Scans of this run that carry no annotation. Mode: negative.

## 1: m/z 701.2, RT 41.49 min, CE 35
657.1	100
654.8	77
642.9	75
678.2	49
578.7	40
652.7	40
655.9	38
640.6	35
677.0	34
539.2	31

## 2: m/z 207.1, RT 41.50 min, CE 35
172.9	100
161.0	30
73.9	18
174.0	13
189.0	9
163.0	9
180.0	2
162.0	1
163.9	1
71.9	1

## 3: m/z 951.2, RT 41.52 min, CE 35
517.0	100
679.0	40
449.1	24
287.0	14
559.0	10
518.0	10
660.9	5
680.1	4
450.1	3
663.1	3

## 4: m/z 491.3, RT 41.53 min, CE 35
329.2	100
311.2	66
313.2	19
293.2	17
330.2	13
271.1	12
211.0	10
312.2	9
422.8	8
446.9	8

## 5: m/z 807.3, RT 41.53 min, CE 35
515.3	100
643.0	23
719.4	21
762.7	13
557.1	11
644.1	9
789.3	6
761.2	6
718.6	6
645.1	4

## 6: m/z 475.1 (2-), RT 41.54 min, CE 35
271.0	100
517.0	47
501.1	38
287.0	37
449.1	31
679.0	26
663.0	19
680.0	18
272.0	16
518.0	14

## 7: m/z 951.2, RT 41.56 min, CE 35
516.9	100
678.9	43
449.1	27
287.0	15
559.0	9
518.0	8
679.9	4
661.0	4
662.9	4
501.1	3

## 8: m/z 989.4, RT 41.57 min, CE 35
951.0	100
943.0	65
952.0	53
953.0	14
941.1	9
945.2	9
944.3	9
780.3	8
869.1	7
741.1	7

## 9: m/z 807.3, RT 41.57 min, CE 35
515.2	100
719.2	29
643.0	15
644.0	9
762.9	9
557.2	9
761.1	8
760.1	5
645.2	4
747.3	3

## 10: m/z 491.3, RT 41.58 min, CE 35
329.2	100
311.2	76
313.3	21
330.3	16
312.4	15
211.2	12
445.9	11
293.2	11
271.0	11
473.1	8

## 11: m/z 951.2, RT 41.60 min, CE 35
516.9	100
678.9	43
449.2	27
287.0	16
559.0	12
517.9	11
661.0	5
680.1	5
905.1	4
663.0	3

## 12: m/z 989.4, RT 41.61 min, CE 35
942.9	100
950.8	38
952.0	25
944.3	9
967.3	8
953.0	8
965.8	8
940.9	7
945.3	7
741.2	6

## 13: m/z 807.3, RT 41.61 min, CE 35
515.2	100
719.1	21
763.0	12
643.2	10
557.2	8
644.0	6
759.2	3
645.2	3
497.3	3
747.3	3

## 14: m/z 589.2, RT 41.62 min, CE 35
287.0	100
288.1	10
448.9	8
304.0	8
532.0	6
207.1	5
542.9	4
565.3	4
543.9	3
566.2	2

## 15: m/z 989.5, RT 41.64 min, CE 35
943.0	100
950.9	18
951.8	13
945.2	9
941.9	8
969.4	5
944.2	4
781.1	4
901.5	4
741.1	3

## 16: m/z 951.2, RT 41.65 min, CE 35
517.0	100
678.9	42
449.0	29
518.1	15
287.0	14
559.0	10
905.0	7
663.0	6
491.1	6
907.4	6

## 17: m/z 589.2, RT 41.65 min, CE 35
287.0	100
288.1	15
448.9	8
531.8	5
304.0	5
206.9	3
565.5	3
542.9	2
571.3	2
541.6	2

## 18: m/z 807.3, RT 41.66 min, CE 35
515.3	100
719.0	28
762.9	18
643.1	13
557.2	8
644.2	7
760.4	4
761.3	4
774.3	3
497.2	3

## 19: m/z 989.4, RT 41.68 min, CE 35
943.1	100
945.2	15
942.5	14
951.8	9
944.4	8
503.0	7
951.0	7
825.3	5
780.0	5
946.4	5

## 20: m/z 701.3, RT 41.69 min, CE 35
657.1	100
537.1	5
658.1	3
538.1	2
655.0	2
677.4	2
683.2	1

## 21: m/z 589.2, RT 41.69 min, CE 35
287.0	100
288.1	12
448.9	5
532.1	4
207.0	3
304.1	3
542.8	3
545.0	1
541.7	1
543.7	1

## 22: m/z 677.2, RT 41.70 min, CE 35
515.0	100
516.0	21
496.9	6
652.7	3
595.1	3
353.1	2
555.2	2
631.0	2
271.0	2
633.1	2

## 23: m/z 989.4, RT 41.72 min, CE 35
943.1	100
944.3	12
945.1	11
941.0	9
951.0	6
946.3	6
876.3	5
780.0	5
941.9	4
969.2	4

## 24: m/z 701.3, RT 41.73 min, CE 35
657.1	100
537.1	5
658.1	2
538.1	1
653.9	1
655.1	1
642.6	1

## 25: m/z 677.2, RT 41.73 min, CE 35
515.0	100
516.1	27
497.0	5
629.4	2
271.0	2
353.1	2
299.0	2
652.6	2
594.9	2
651.9	1

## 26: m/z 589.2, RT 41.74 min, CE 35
287.0	100
288.0	11
448.9	4
207.0	4
304.1	3
531.9	3
542.9	3
543.9	1
271.0	1

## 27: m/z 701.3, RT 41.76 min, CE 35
657.1	100
537.0	5
658.0	4
538.1	2
656.0	2
655.1	1

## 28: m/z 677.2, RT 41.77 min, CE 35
515.0	100
516.1	24
496.9	5
595.0	3
298.9	2
657.2	2
630.8	2
353.2	1
271.1	1
596.1	1

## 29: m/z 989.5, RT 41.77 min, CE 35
943.0	100
945.3	29
943.9	14
944.7	12
941.8	8
946.2	7
972.2	7
968.6	7
825.0	6
951.0	6

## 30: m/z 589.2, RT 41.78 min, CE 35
287.0	100
288.0	12
448.9	6
304.1	5
532.0	3
207.0	3
543.8	2
542.8	2
512.9	2
271.0	1

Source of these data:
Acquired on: Thermo Scientific LTQ FT
